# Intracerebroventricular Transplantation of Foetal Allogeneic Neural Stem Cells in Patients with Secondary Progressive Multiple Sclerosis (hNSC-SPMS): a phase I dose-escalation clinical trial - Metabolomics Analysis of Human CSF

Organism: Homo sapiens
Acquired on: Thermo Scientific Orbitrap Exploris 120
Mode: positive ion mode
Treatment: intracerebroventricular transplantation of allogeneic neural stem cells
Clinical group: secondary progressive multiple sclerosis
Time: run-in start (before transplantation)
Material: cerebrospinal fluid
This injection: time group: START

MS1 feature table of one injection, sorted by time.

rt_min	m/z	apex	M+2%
0.03	102.5529	4.6e4	-
0.03	112.5195	7.3e4	-
0.04	298.2458	6.2e4	-
0.04	92.5036	5.6e4	-
0.04	193.9891	4.7e4	-
0.04	111.0442	4.6e4	-
0.04	119.5356	5.8e4	-
0.04	171.1380	5.5e4	-
0.04	118.9425	4.8e4	-
0.04	104.5417	4.6e4	-
0.05	180.9898	6.0e5	-
0.05	115.9642	2.6e5	-
0.05	167.9986	2.4e5	-
0.05	297.8800	6.7e4	-
0.05	259.0286	5.1e4	-
0.05	195.9934	3.0e5	-
0.05	105.0164	1.5e5	-
0.05	138.4800	1.5e5	-
0.05	99.5155	7.0e4	-
0.05	336.8028	5.2e4	-
0.05	125.9643	5.1e4	-
0.05	457.1716	4.7e4	-
0.06	143.9588	1.4e5	-
0.06	72.9371	5.7e4	-
0.06	132.9759	5.3e4	-
0.06	138.0550	5.3e4	-
0.07	305.8995	3.6e5	-
0.07	157.9738	2.6e5	-
0.07	328.9155	2.3e5	-
0.07	112.5195	8.5e4	-
0.07	286.8920	6.1e4	-
0.07	128.9044	6.0e4	-
0.07	143.9628	5.8e4	-
0.07	93.0043	5.6e4	-
0.07	114.0915	5.4e4	-
0.07	503.1578	5.2e4	-
0.07	183.0214	4.9e4	-
0.07	285.8935	1.5e5	-
0.07	163.9838	5.6e4	-
0.07	301.9046	5.2e4	-
0.07	338.3419	5.2e4	-
0.07	173.9960	5.0e4	-
0.07	171.1015	5.0e4	-
0.07	306.8946	4.9e4	-
0.07	229.1435	4.6e4	-
0.08	115.9642	2.4e5	-
0.08	264.8729	1.0e5	-
0.08	113.0295	9.3e4	-
0.08	185.1536	5.9e4	-
0.08	112.0209	5.4e4	-
0.08	127.9795	5.3e4	-
0.08	224.9885	5.1e4	-
0.08	114.5257	4.9e4	-
0.08	118.0294	5.4e4	-
0.08	75.0998	5.3e4	-
0.08	132.9761	4.9e4	-
0.08	183.9691	4.6e4	-
0.09	138.9801	6.7e4	-
0.09	249.5929	6.4e4	-
0.09	186.0761	5.9e4	-
0.09	125.0598	4.6e4	-
0.09	90.5071	7.3e5	-
0.09	112.5196	6.4e4	-
0.09	299.0794	5.9e4	-
0.09	181.9959	5.7e4	-
0.09	243.1592	5.0e4	-
0.10	119.0295	1.5e5	-
0.10	78.5001	7.2e4	-
0.10	103.5091	6.9e4	-
0.10	83.0856	5.4e4	-
0.10	102.1279	2.2e5	-
0.11	98.0162	1.6e5	-
0.11	235.9598	7.6e4	-
0.11	171.1015	6.2e4	-
0.11	143.9968	4.9e4	-
0.11	130.9046	4.8e4	-
0.12	184.9855	4.6e5	-
0.12	374.0978	6.9e4	-
0.12	157.1223	6.6e4	-
0.12	103.5090	4.8e4	-
0.12	197.1172	4.9e4	-
0.12	119.5357	4.7e4	-
0.13	143.9590	9.7e4	-
0.13	181.9951	5.5e4	-
0.14	119.0295	1.3e5	-
0.14	201.1121	5.7e4	-
0.14	466.1277	5.6e4	-
0.14	113.0296	7.1e4	-
0.15	110.5417	5.3e4	-
0.15	240.2403	4.9e4	-
0.15	83.0387	4.8e4	-
0.16	159.9623	5.9e4	-
0.17	78.5004	5.2e4	-
0.17	99.5146	1.1e5	-
0.17	112.5196	5.6e4	-
0.17	183.9823	4.9e4	-
0.18	270.8866	5.5e4	-
0.18	329.2688	4.7e4	-
0.18	68.9935	7.5e5	-
0.19	476.3220	1.6e5	-
0.19	159.9649	6.4e4	-
0.20	101.0117	7.8e4	-
0.20	171.1016	7.1e4	-
0.20	102.5089	4.8e4	-
0.20	90.5071	4.5e5	-
0.20	152.0706	5.6e4	-
0.20	259.0286	4.8e4	-
0.21	143.9590	7.5e4	-
0.21	98.0162	9.9e4	-
0.21	96.0094	4.8e4	-
0.23	119.5175	6.6e4	-
0.23	229.1798	4.7e4	-
0.24	298.2458	5.7e4	-
0.24	119.0294	1.3e5	-
0.25	99.5146	9.1e4	-
0.25	103.5092	5.1e4	-
0.26	90.5074	3.6e5	-
0.26	78.9990	6.9e4	-
0.26	78.5001	5.2e4	-
0.26	120.5258	4.9e4	-
0.26	83.0388	6.2e4	-
0.26	171.1380	5.0e4	-
0.27	98.0162	1.0e5	-
0.27	129.0911	4.6e4	-
0.27	93.0042	5.3e4	-
0.27	88.0232	5.3e4	-
0.28	141.0547	4.9e4	-
0.28	119.0295	1.2e5	-
0.28	112.5195	4.8e4	-
0.29	78.5001	4.6e4	-
0.29	118.0294	4.6e4	-
0.29	241.8838	9.5e4	-
0.29	120.0269	5.0e4	-
0.29	91.0087	4.9e4	-
0.30	113.0295	6.5e4	-
0.30	149.9560	5.2e4	-
0.31	90.5071	4.2e5	-
0.31	582.2076	7.7e4	-
0.31	318.8867	4.7e4	-
0.31	477.3256	4.6e4	-
0.31	374.0977	5.7e4	-
0.31	596.1379	5.7e4	-
0.32	183.1379	6.2e4	-
0.33	282.9104	1.3e5	-
0.33	113.0295	7.7e4	-
0.33	143.9588	6.9e4	-
0.33	283.2268	5.0e4	-
0.34	119.0294	1.5e5	-
0.35	102.5089	5.2e4	-
0.36	143.9590	6.1e4	-
0.36	100.9320	5.2e4	-
0.36	67.9958	4.9e4	-
0.36	93.0042	4.7e4	-
0.37	154.0443	5.5e4	-
0.38	99.5144	8.4e4	-
0.38	119.0897	5.4e4	-
0.38	68.9935	6.5e5	-
0.38	90.5071	4.0e5	-
0.38	206.9379	6.1e4	-
0.38	140.0684	4.8e4	-
0.39	249.5928	4.9e4	-
0.40	102.0096	4.6e4	-
0.40	170.0812	4.6e4	-
0.40	171.1016	6.7e4	-
0.40	187.1328	6.2e4	-
0.41	170.4879	4.6e4	-
0.41	159.9649	7.6e4	-
0.41	466.1282	5.6e4	-
0.41	115.0504	5.2e4	-
0.42	88.0232	5.1e4	-
0.42	184.9609	5.3e4	-
0.43	98.0162	1.0e5	-
0.43	119.0295	1.3e5	-
0.43	101.0118	7.9e4	-
0.43	83.0856	5.1e4	-
0.44	113.0295	6.7e4	-
0.44	90.5070	3.5e5	-
0.46	90.5071	4.0e5	-
0.46	87.5053	6.0e4	-
0.47	156.1019	4.8e4	-
0.49	145.0496	6.6e5	-
0.49	78.9990	6.7e4	-
0.49	78.5002	5.1e4	-
0.49	171.1016	6.2e4	-
0.50	333.0474	4.7e4	-
0.50	184.4854	4.6e4	-
0.51	190.9875	5.7e4	-
0.51	119.0295	1.2e5	-
0.52	114.0915	4.6e4	-
0.52	100.0141	1.5e5	-
0.52	87.5048	6.0e4	-
0.52	93.0042	5.3e4	-
0.52	225.2213	5.1e4	-
0.53	140.0691	4.9e4	-
0.53	67.9959	4.8e4	-
0.53	119.0292	9.7e4	-
0.53	112.0395	5.6e4	-
0.53	466.1280	4.9e4	-
0.53	159.9621	5.6e4	-
0.53	156.1019	4.6e4	-
0.54	149.9559	5.2e4	-
0.54	224.1281	4.8e4	-
0.54	78.5002	4.7e4	-
0.54	90.5071	3.5e5	-
0.54	125.0962	4.7e4	-
0.54	139.1118	4.6e4	-
0.55	120.0890	5.7e4	-
0.55	477.3254	4.7e4	-
0.56	87.5058	7.9e4	-
0.56	199.1692	4.8e4	-
0.56	141.9950	4.7e4	-
0.57	97.9690	7.1e4	-
0.57	249.5929	6.0e4	-
0.57	119.0295	1.3e5	-
0.57	68.9935	7.2e5	-
0.57	99.5148	8.5e4	-
0.57	113.0295	7.7e4	-
0.58	84.0361	4.1e5	-
0.58	129.0194	2.6e5	-
0.59	134.9890	1.6e5	-
0.59	93.0337	1.3e5	-
0.59	296.9656	4.3e5	-
0.59	82.0395	4.0e5	-
0.59	97.0533	3.3e5	-
0.59	104.5417	3.0e5	-
0.59	95.5457	3.0e5	-
0.59	75.0322	2.7e5	-
0.59	99.0336	2.6e5	-
0.59	271.9166	2.0e5	-
0.59	105.0424	1.5e5	-
0.59	317.0724	1.5e5	-
0.59	262.9336	1.5e5	-
0.59	341.9246	1.0e5	-
0.59	248.9006	9.9e4	-
0.59	111.5581	9.6e4	-
0.59	293.9710	7.8e4	-
0.59	120.9917	6.7e4	-
0.60	167.0128	7.7e5	-
0.60	239.9666	7.1e5	-
0.60	143.9969	6.8e5	-
0.60	218.9837	5.9e5	-
0.60	99.5314	5.5e5	-
0.60	91.0277	5.4e5	-
0.60	286.0259	4.3e5	-
0.60	257.9772	4.3e5	-
0.60	261.0054	3.4e5	-
0.60	103.5426	3.3e5	-
0.60	88.0233	2.8e5	-
0.60	156.0141	2.5e5	-
0.60	423.9549	2.4e5	-
0.60	84.9599	2.2e5	-
0.60	78.0370	1.9e5	-
0.60	140.5261	1.9e5	-
0.60	216.9506	1.8e5	-
0.60	128.5198	1.8e5	-
0.60	232.9230	1.8e5	-
0.60	103.5607	1.8e5	-
0.60	109.5608	1.7e5	-
0.60	136.0081	1.6e5	-
0.60	275.9470	1.5e5	-
0.60	177.0509	1.5e5	-
0.60	124.0245	1.4e5	-
0.60	243.1247	1.4e5	-
0.60	318.9085	1.4e5	-
0.60	87.5343	1.3e5	-
0.60	177.0243	1.3e5	-
0.60	92.5225	1.3e5	-
0.60	253.9437	1.3e5	-
0.60	299.9648	1.2e5	-
0.60	400.9393	1.2e5	-
0.60	192.0618	1.1e5	-
0.60	207.9856	1.0e5	-
0.60	146.4970	1.0e5	-
0.60	155.5021	1.0e5	-
0.60	184.0455	1.0e5	-
0.60	269.9547	9.3e4	-
0.60	269.0108	8.0e4	-
0.60	79.5195	8.0e4	-
0.60	242.9947	7.7e4	-
0.60	86.0436	7.6e4	-
0.60	260.0100	6.6e4	-
0.60	168.0505	6.1e5	-
0.60	170.0410	5.9e5	-
0.60	124.0413	5.7e5	-
0.60	142.0350	4.1e5	-
0.60	233.6179	3.7e5	-
0.60	110.5417	3.6e5	-
0.60	244.9468	3.4e5	-
0.60	97.5517	3.4e5	-
0.60	280.0629	2.9e5	-
0.60	156.0506	2.9e5	-
0.60	284.0215	2.2e5	-
0.60	309.9745	2.1e5	-
0.60	97.0546	2.0e5	-
0.60	92.5412	1.9e5	-
0.60	93.0390	1.8e5	-
0.60	245.9947	1.8e5	-
0.60	130.5220	1.5e5	-
0.60	270.0310	1.3e5	-
0.60	164.0669	1.3e5	-
0.60	159.0139	1.2e5	-
0.60	227.9445	1.2e5	-
0.60	111.0425	1.2e5	-
0.60	98.5349	1.2e5	-
0.60	161.0295	1.1e5	-
0.60	129.0146	1.1e5	-
0.60	368.1555	1.1e5	-
0.60	149.5974	1.0e5	-
0.60	288.0234	1.0e5	-
0.60	203.0065	9.6e4	-
0.60	201.6518	9.5e4	-
0.60	287.9597	9.3e4	-
0.60	281.0618	9.3e4	-
0.60	206.6490	9.2e4	-
0.60	113.0398	8.9e4	-
0.60	191.0400	7.8e4	-
0.60	221.6180	7.6e4	-
0.60	202.9705	7.5e4	-
0.60	283.0262	6.7e4	-
0.60	508.1888	6.2e4	-
0.60	65.0109	5.9e4	-
0.61	103.0533	5.8e5	-
0.61	98.0346	5.4e5	-
0.61	195.0615	3.3e5	-
0.61	118.0351	2.7e5	-
0.61	242.6232	2.4e5	-
0.61	282.0311	2.0e5	-
0.61	250.9605	1.9e5	-
0.61	84.0343	1.9e5	-
0.61	119.0141	1.8e5	-
0.61	103.0508	1.5e5	-
0.61	170.0298	1.5e5	-
0.61	80.5321	1.4e5	-
0.61	148.0274	1.4e5	-
0.61	134.0450	1.4e5	-
0.61	243.0536	1.3e5	-
0.61	114.5585	1.3e5	-
0.61	284.0801	1.3e5	-
0.61	317.5727	1.2e5	-
0.61	231.0350	1.2e5	-
0.61	86.9927	1.1e5	-
0.61	122.5371	1.0e5	-
0.61	140.0557	9.9e4	-
0.61	190.0559	9.7e4	-
0.61	143.9590	9.7e4	-
0.61	113.0599	7.7e4	-
0.61	95.5425	6.8e4	-
0.61	103.5517	7.7e5	-
0.61	165.0509	5.8e5	14
0.61	172.0454	4.0e5	-
0.61	107.0398	3.5e5	-
0.61	218.1571	2.5e5	-
0.61	103.5482	2.1e5	-
0.61	141.0271	1.8e5	-
0.61	471.2079	1.4e5	-
0.61	140.0277	1.3e5	-
0.61	174.0247	1.2e5	-
0.61	173.0296	1.0e5	-
0.61	287.0266	9.9e4	-
0.61	172.0387	9.6e4	-
0.61	158.0964	8.9e4	-
0.61	263.0098	8.6e4	-
0.61	107.5405	6.9e4	-
0.61	188.1757	6.2e4	-
0.61	112.0559	5.4e4	-
0.62	325.0886	2.3e5	-
0.62	268.0148	2.1e5	-
0.62	80.0344	1.8e5	-
0.62	244.0038	1.5e5	-
0.62	220.9812	1.4e5	-
0.62	182.9626	1.2e5	-
0.62	425.9525	1.0e5	-
0.62	139.5273	5.4e5	-
0.62	130.0863	3.6e5	-
0.62	160.1808	3.4e5	-
0.62	286.9586	3.0e5	-
0.62	133.0973	2.7e5	-
0.62	116.0708	1.7e5	-
0.62	311.9718	8.5e4	-
0.62	404.9228	4.1e5	-
0.63	291.9764	3.9e5	-
0.63	472.9103	3.0e5	-
0.63	250.9499	3.0e5	-
0.63	177.9961	2.6e5	-
0.63	540.8982	2.3e5	-
0.63	608.8857	2.0e5	-
0.63	426.9174	2.0e5	-
0.63	316.9707	1.6e5	-
0.63	358.9299	1.5e5	-
0.63	236.9068	1.3e5	-
0.63	354.9468	1.2e5	-
0.63	248.9832	1.2e5	-
0.63	350.8873	1.2e5	-
0.63	562.8923	9.5e4	-
0.63	373.0445	9.4e4	-
0.63	590.8875	7.2e5	25
0.63	714.8630	4.4e5	-
0.63	304.8944	4.3e5	-
0.63	918.8244	3.5e5	-
0.63	681.3703	2.2e5	-
